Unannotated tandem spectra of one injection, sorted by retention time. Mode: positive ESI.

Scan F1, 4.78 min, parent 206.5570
	(77.0379 109)
	(105.0331 999)
	(106.0359 137)
	(117.0083 36)
	(160.9907 233)
	(177.0363 36)
	(179.0007 211)
	(197.0115 170)
	(200.9822 47)
	(204.0592 110)

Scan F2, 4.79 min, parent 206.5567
	(77.0378 93)
	(83.0434 47)
	(105.0326 999)
	(106.0367 121)
	(107.0910 48)
	(160.9908 184)
	(165.9900 76)
	(178.9997 144)
	(197.0086 147)
	(204.0519 65)

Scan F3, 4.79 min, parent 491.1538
	(77.0386 38)
	(85.0279 27)
	(105.0327 238)
	(149.0595 172)
	(160.9903 80)
	(179.0013 58)
	(197.0094 69)
	(215.0223 29)
	(334.0966 999)
	(335.0987 99)

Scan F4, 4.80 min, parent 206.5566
	(94.0653 37)
	(105.0336 999)
	(106.0373 234)
	(117.0026 64)
	(160.9912 77)
	(162.9820 35)
	(174.0878 38)
	(179.0014 227)
	(195.0049 35)
	(197.0155 122)

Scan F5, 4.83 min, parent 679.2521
	(133.1011 78)
	(147.1158 69)
	(197.0107 71)
	(223.1324 91)
	(302.3070 64)
	(337.1068 643)
	(338.1083 134)
	(365.1364 999)
	(366.1405 227)
	(619.2373 91)

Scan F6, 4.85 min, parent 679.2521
	(149.0585 122)
	(157.0999 56)
	(160.9933 88)
	(179.0004 66)
	(197.0144 128)
	(337.1037 855)
	(338.1043 132)
	(365.1374 999)
	(366.1354 249)
	(423.1857 87)

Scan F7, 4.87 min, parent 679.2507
	(95.0854 59)
	(149.0579 101)
	(167.1128 65)
	(263.2404 60)
	(337.1049 658)
	(338.1080 202)
	(365.1354 999)
	(366.1383 74)
	(387.1811 63)
	(619.2208 89)

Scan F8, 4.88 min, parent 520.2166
	(77.0396 22)
	(99.0411 24)
	(105.0326 175)
	(149.0593 999)
	(150.0632 74)
	(184.0732 48)
	(193.0869 144)
	(194.0886 31)
	(293.0997 37)
	(337.1321 85)

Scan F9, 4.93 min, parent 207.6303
	(84.9581 322)
	(105.0338 999)
	(151.1105 278)
	(158.0604 287)
	(175.0989 367)
	(178.9990 269)
	(187.1185 461)
	(196.1215 385)
	(197.0040 296)
	(205.1276 314)

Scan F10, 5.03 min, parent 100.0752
	(78.9972 91)
	(97.0086 160)
	(100.0753 999)

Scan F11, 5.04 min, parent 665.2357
	(133.0830 48)
	(135.1154 30)
	(145.0995 39)
	(267.0554 38)
	(337.1057 745)
	(338.1072 158)
	(351.0814 60)
	(351.1211 999)
	(352.1241 221)
	(633.3912 45)

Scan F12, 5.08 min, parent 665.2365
	(89.0580 68)
	(133.0855 61)
	(188.1009 45)
	(337.1050 946)
	(338.1078 143)
	(351.1207 999)
	(352.1224 209)
	(663.3398 29)
	(663.4064 28)
	(663.4503 33)

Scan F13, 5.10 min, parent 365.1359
	(95.0880 63)
	(109.1020 72)
	(161.1327 77)
	(194.1595 90)
	(209.0679 90)
	(280.1905 61)
	(346.2741 64)
	(363.1744 60)
	(363.3419 104)
	(365.1380 999)

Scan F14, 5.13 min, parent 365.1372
	(93.0697 109)
	(105.0317 73)
	(149.0238 57)
	(150.0973 53)
	(158.0090 61)
	(158.0882 59)
	(192.0905 56)
	(204.0123 53)
	(336.1664 62)
	(365.1375 999)

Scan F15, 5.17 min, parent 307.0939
	(93.0688 148)
	(105.0338 351)
	(149.0550 92)
	(163.0761 983)
	(193.1271 188)
	(209.0687 115)
	(289.2214 121)
	(291.1942 345)
	(305.2969 122)
	(307.0964 999)

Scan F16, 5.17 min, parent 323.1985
	(109.0045 127)
	(136.9987 999)
	(138.0052 63)
	(155.0107 156)
	(193.0605 77)
	(197.0143 36)
	(211.0746 233)
	(221.1957 43)
	(267.1378 77)
	(268.1398 37)

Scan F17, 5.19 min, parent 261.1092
	(95.0466 66)
	(143.0752 71)
	(163.0798 56)
	(169.1545 61)
	(173.0722 82)
	(183.1742 117)
	(213.1282 71)
	(218.0573 78)
	(251.1012 65)
	(261.1113 999)

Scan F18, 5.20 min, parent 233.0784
	(77.0419 128)
	(81.0334 86)
	(102.0247 201)
	(105.0734 128)
	(107.0259 117)
	(109.0993 154)
	(163.0053 99)
	(196.9696 104)
	(199.0904 128)
	(233.0794 999)

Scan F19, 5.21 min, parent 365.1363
	(79.0546 41)
	(174.9836 42)
	(241.1486 48)
	(245.0084 35)
	(263.0850 62)
	(303.0575 57)
	(305.8876 43)
	(363.1877 45)
	(363.2466 59)
	(365.1375 999)

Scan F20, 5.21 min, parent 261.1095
	(87.0811 72)
	(107.0721 78)
	(113.9627 72)
	(120.0843 85)
	(124.0864 74)
	(135.1180 72)
	(176.0394 74)
	(186.1103 85)
	(258.8093 78)
	(261.1106 999)

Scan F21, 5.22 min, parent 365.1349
	(129.0546 39)
	(133.1004 59)
	(137.1313 62)
	(139.0094 38)
	(151.0817 38)
	(165.1135 38)
	(212.9921 54)
	(257.0871 38)
	(363.2535 59)
	(365.1390 999)

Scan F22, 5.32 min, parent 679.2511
	(335.2227 20)
	(337.1051 999)
	(338.1080 167)
	(339.1138 27)
	(365.1366 593)
	(366.1409 93)

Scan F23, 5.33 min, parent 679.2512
	(337.1057 999)
	(338.1062 164)
	(339.1122 21)
	(365.1354 447)
	(366.1407 108)

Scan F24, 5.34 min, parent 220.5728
	(77.0372 120)
	(83.0470 110)
	(95.0474 123)
	(105.0322 999)
	(117.0031 178)
	(151.0597 138)
	(157.0202 178)
	(160.9891 165)
	(179.0077 355)
	(197.0175 141)

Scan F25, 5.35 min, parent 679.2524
	(89.0609 24)
	(335.2227 33)
	(337.1057 999)
	(338.1073 165)
	(339.1157 27)
	(365.1367 517)
	(366.1388 154)

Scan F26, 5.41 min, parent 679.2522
	(105.0329 46)
	(319.1960 90)
	(335.2162 54)
	(337.1062 416)
	(337.2061 171)
	(338.1109 140)
	(355.2132 56)
	(365.1371 999)
	(366.1418 176)
	(367.1428 33)

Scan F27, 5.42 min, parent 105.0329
	(77.0382 251)
	(81.0323 13)
	(95.0481 111)
	(105.0335 999)

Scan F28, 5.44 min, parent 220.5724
	(77.0376 77)
	(81.0301 70)
	(105.0330 999)
	(106.0384 51)
	(160.9919 152)
	(163.0752 66)
	(179.0027 162)
	(197.0104 246)
	(215.0231 221)
	(216.0284 41)

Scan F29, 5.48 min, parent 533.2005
	(105.0329 510)
	(160.9903 125)
	(163.0752 364)
	(179.0022 95)
	(197.0125 79)
	(215.0229 71)
	(301.1096 205)
	(362.1282 999)
	(363.1315 114)
	(503.1398 167)

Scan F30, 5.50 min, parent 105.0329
	(77.0382 262)
	(78.0417 8)
	(81.0337 11)
	(95.0484 145)
	(105.0332 999)

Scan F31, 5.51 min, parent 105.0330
	(77.0379 200)
	(78.0409 12)
	(81.0324 5)
	(95.0486 123)
	(105.0331 999)

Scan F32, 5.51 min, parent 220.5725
	(77.0373 118)
	(105.0326 999)
	(107.0396 41)
	(160.9886 97)
	(163.0528 41)
	(163.0757 235)
	(179.0002 162)
	(197.0131 113)
	(209.0252 67)
	(215.0191 153)

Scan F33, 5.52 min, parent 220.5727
	(77.0384 172)
	(81.0355 66)
	(93.0679 62)
	(105.0335 999)
	(106.0332 145)
	(163.0754 216)
	(179.0018 169)
	(197.0129 125)
	(199.0124 63)
	(215.0214 103)

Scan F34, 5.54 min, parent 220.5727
	(77.0385 93)
	(86.9521 84)
	(105.0332 999)
	(153.9953 102)
	(160.9908 474)
	(163.0780 225)
	(179.0030 213)
	(180.0110 84)
	(197.0117 134)
	(215.0214 164)

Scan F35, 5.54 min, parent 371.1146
	(77.0358 60)
	(105.0332 999)
	(109.1000 58)
	(163.0755 650)
	(163.9816 35)
	(164.0811 116)
	(194.9691 39)
	(204.9659 41)
	(293.0301 35)
	(341.0335 41)

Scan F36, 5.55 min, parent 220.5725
	(77.0358 38)
	(105.0327 999)
	(106.0358 115)
	(132.9711 42)
	(160.9909 78)
	(163.0759 201)
	(178.9987 150)
	(197.0095 109)
	(209.0657 90)
	(215.0260 208)

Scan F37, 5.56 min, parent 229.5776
	(77.0378 194)
	(101.0228 46)
	(105.0331 999)
	(160.9872 149)
	(163.0794 64)
	(178.9990 298)
	(197.0118 236)
	(209.0638 191)
	(215.0198 253)
	(218.0681 189)

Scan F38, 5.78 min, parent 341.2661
	(77.0380 20)
	(105.0334 192)
	(108.0858 27)
	(139.0758 16)
	(163.0379 20)
	(163.0759 368)
	(164.0774 53)
	(264.2640 25)
	(305.2436 18)
	(341.2673 999)

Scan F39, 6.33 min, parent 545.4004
	(93.0699 13)
	(135.0816 10)
	(144.0769 9)
	(203.1418 8)
	(227.1368 13)
	(337.1056 13)
	(487.3627 15)
	(525.4157 8)
	(543.4006 10)
	(545.4017 999)

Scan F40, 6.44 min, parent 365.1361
	(145.0205 33)
	(243.0955 50)
	(301.1529 31)
	(303.1474 49)
	(303.1817 32)
	(321.1570 100)
	(339.1629 143)
	(340.1706 37)
	(363.3716 62)
	(365.1361 999)

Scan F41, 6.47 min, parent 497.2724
	(89.0601 24)
	(91.0525 8)
	(283.1766 19)
	(303.1836 26)
	(441.2144 17)
	(442.2104 9)
	(479.3953 14)
	(495.3145 12)
	(495.3766 9)
	(497.2740 999)

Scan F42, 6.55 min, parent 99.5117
	(77.9372 313)
	(78.9977 364)
	(83.9975 288)
	(88.0045 931)
	(97.0096 999)
	(98.0057 119)

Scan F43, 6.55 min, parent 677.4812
	(175.1023 17)
	(227.1289 24)
	(337.1033 69)
	(365.1396 145)
	(366.1442 40)
	(367.1470 18)
	(674.4548 27)
	(674.5264 25)
	(675.4216 31)
	(677.4824 999)

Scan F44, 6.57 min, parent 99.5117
	(77.9963 321)
	(79.0171 197)
	(85.0237 234)
	(87.0027 308)
	(87.9989 253)
	(88.9875 265)
	(97.0086 999)
	(97.9972 173)

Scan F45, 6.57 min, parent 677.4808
	(87.0451 39)
	(133.0578 27)
	(167.1194 27)
	(337.1003 84)
	(338.1111 72)
	(365.1391 178)
	(366.1404 31)
	(381.8014 28)
	(675.4997 31)
	(677.4823 999)

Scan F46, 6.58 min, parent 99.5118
	(88.0026 836)
	(97.0077 999)
	(98.0052 296)

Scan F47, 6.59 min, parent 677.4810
	(90.0596 45)
	(137.1022 47)
	(140.0650 51)
	(321.1284 38)
	(337.1109 145)
	(365.1333 371)
	(366.1407 72)
	(667.4748 40)
	(674.4246 43)
	(677.4809 999)

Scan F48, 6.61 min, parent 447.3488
	(95.0851 782)
	(131.0852 762)
	(133.1002 717)
	(143.0712 821)
	(401.3410 966)
	(427.3572 999)
	(429.3375 953)
	(431.3432 749)
	(445.3091 756)
	(445.3667 730)

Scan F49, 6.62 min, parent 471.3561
	(125.0610 98)
	(133.1023 75)
	(143.0697 99)
	(195.1185 105)
	(223.1435 74)
	(383.3315 105)
	(425.3474 100)
	(453.3312 387)
	(454.3553 111)
	(471.3624 999)

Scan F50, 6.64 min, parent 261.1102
	(99.1111 84)
	(132.0065 88)
	(141.9653 77)
	(144.9689 72)
	(149.0108 72)
	(150.9768 61)
	(152.9853 82)
	(174.9874 120)
	(236.9085 88)
	(261.1113 999)

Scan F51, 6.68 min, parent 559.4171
	(115.0547 33)
	(161.0755 35)
	(327.1591 32)
	(365.2758 34)
	(365.9756 32)
	(496.7191 34)
	(556.3882 37)
	(557.3657 37)
	(557.4096 37)
	(559.4179 999)

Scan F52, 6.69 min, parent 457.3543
	(95.0846 68)
	(135.1143 66)
	(147.1151 62)
	(157.1001 71)
	(161.1327 64)
	(245.2246 81)
	(325.2894 93)
	(439.3615 84)
	(455.3563 77)
	(457.3553 999)

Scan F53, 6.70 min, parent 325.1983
	(93.0688 92)
	(111.1155 48)
	(127.0812 56)
	(167.1403 51)
	(177.1139 55)
	(205.1171 51)
	(231.2025 48)
	(260.1353 53)
	(284.0486 51)
	(325.1988 999)

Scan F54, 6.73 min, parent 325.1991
	(93.0693 131)
	(95.0859 170)
	(125.1338 102)
	(129.0004 89)
	(135.0831 106)
	(147.0847 100)
	(163.1341 95)
	(279.2112 99)
	(323.1453 116)
	(325.2010 999)

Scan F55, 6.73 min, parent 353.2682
	(86.0989 462)
	(116.9528 396)
	(117.0202 424)
	(129.9817 424)
	(136.0843 443)
	(181.0858 443)
	(295.3001 452)
	(342.2018 415)
	(351.2253 594)
	(353.2699 999)

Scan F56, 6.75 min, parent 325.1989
	(77.0066 89)
	(81.0683 118)
	(95.0852 108)
	(111.1160 140)
	(156.9889 63)
	(317.2054 90)
	(317.2384 66)
	(323.1476 72)
	(323.2660 72)
	(325.1976 999)

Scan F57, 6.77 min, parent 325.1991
	(95.0756 95)
	(138.0673 84)
	(141.0951 113)
	(156.1439 74)
	(160.1150 68)
	(181.1567 68)
	(186.1005 78)
	(195.0961 86)
	(275.1320 76)
	(325.2013 999)

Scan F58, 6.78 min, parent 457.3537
	(111.1149 61)
	(121.1027 90)
	(135.1184 76)
	(145.1017 61)
	(147.1113 60)
	(191.1822 109)
	(395.3365 61)
	(439.3597 105)
	(455.3518 373)
	(457.3508 999)

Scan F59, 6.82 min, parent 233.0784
	(85.0982 151)
	(86.0955 103)
	(105.0289 127)
	(129.0829 151)
	(160.8953 139)
	(164.0306 179)
	(165.1164 96)
	(188.0669 107)
	(224.0101 183)
	(233.0804 999)

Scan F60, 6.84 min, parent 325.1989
	(85.1037 69)
	(95.0457 54)
	(111.0793 107)
	(111.1153 80)
	(147.0876 67)
	(183.0625 61)
	(224.0932 68)
	(268.1705 65)
	(323.2549 116)
	(325.1992 999)

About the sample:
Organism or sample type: Homo sapiens
MS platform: maXis
Study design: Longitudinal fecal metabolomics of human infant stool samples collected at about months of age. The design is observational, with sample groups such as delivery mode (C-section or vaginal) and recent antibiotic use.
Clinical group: vaginal birth
Treatment: antibiotic use within <6 months
Extract: 90% EtOH
Material: stool
Project: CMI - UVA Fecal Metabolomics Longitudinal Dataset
